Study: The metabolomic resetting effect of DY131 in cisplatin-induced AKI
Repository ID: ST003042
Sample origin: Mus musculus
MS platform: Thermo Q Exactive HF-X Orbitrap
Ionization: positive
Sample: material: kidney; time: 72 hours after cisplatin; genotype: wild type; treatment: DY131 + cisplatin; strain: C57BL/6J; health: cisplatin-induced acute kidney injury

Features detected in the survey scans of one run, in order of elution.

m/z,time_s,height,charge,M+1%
103.1,600,1.7e4,-,-
250.2,600,1.3e4,-,-
219.2,600,8.1e3,-,-
244.2,601,1.2e4,-,-
256.3,602,1.9e5,1,25
173.1,602,2.0e4,-,-
153.1,603,7.2e4,-,-
191.2,603,4.6e4,-,-
663.4,603,1.4e4,-,-
233.2,603,1.3e4,-,-
181.0,604,1.7e5,-,-
199.2,604,3.3e4,-,-
241.0,604,3.1e4,-,-
344.2,604,1.7e4,-,-
81.0,604,8.7e3,-,-
240.1,604,7.7e3,-,-
225.2,605,6.4e4,-,-
186.1,605,1.2e4,-,-
332.2,605,7.4e3,-,-
203.0,606,5.3e3,-,-
199.2,608,3.6e4,-,-
197.2,608,1.9e4,-,-
243.1,608,1.4e4,-,-
685.2,608,6.1e3,-,-
181.0,609,1.3e5,-,-
252.2,609,5.2e4,-,-
134.1,609,2.4e4,-,-
211.2,609,2.4e4,-,-
302.1,609,1.1e4,-,-
323.1,609,1.1e4,-,-
196.2,609,1.0e4,-,-
217.1,609,8.7e3,-,-
287.1,609,8.1e3,-,-
234.2,609,6.0e3,-,-
345.0,610,5.6e3,-,-
177.1,612,6.0e4,-,-
261.1,612,8.5e3,-,-
82.1,612,6.1e3,-,-
201.1,612,5.8e3,-,-
359.1,613,6.1e4,-,-
315.1,613,1.4e4,-,-
260.2,613,6.3e3,-,-
250.2,614,1.1e4,-,-
457.2,614,1.0e4,-,-
251.2,614,7.9e3,-,-
330.1,615,1.1e4,-,-
433.3,615,6.2e3,-,-
192.1,615,5.1e3,-,-
327.2,615,4.7e3,-,-
265.1,616,2.8e4,-,-
159.1,616,2.3e4,-,-
344.2,616,1.0e4,-,-
323.2,616,8.8e3,-,-
183.1,617,9.1e3,-,-
334.1,617,7.8e3,-,-
329.2,617,7.6e3,-,-
399.1,617,5.1e3,-,-
199.2,618,3.3e4,-,-
386.1,618,2.8e4,1,19
178.1,618,1.1e4,-,-
346.9,618,8.3e3,-,-
420.3,618,6.3e3,-,-
181.0,619,8.5e4,-,-
288.1,619,3.2e4,-,-
269.1,619,7.5e3,-,-
402.1,619,7.4e3,-,-
231.0,619,4.9e3,-,-
197.2,620,1.5e4,-,-
304.1,620,6.5e3,-,-
363.0,620,5.8e3,-,-
187.1,622,4.1e4,-,-
216.1,622,7.1e3,-,-
244.9,622,6.1e3,-,-
327.2,622,5.1e3,-,-
329.2,623,7.6e3,-,-
212.2,624,3.4e4,-,-
248.1,624,3.9e3,-,-
181.0,625,7.2e4,-,-
161.1,625,9.2e3,-,-
173.1,626,1.8e4,-,-
265.1,627,2.9e4,-,-
203.0,627,5.2e3,-,-
81.0,629,7.5e3,-,-
97.1,630,1.0e5,-,-
256.3,630,7.5e4,-,-
153.1,630,5.2e4,-,-
199.2,630,3.3e4,-,-
792.6,630,2.0e4,-,-
323.1,630,5.8e3,-,-
137.0,631,6.4e4,-,-
346.1,631,1.4e4,-,-
250.2,631,7.1e3,-,-
220.2,632,5.9e3,-,-
218.1,632,4.5e3,-,-
199.2,633,3.6e4,-,-
323.2,633,8.5e3,-,-
298.2,633,5.5e3,-,-
264.2,633,4.1e3,-,-
240.1,635,4.4e3,-,-
212.2,637,5.2e4,-,-
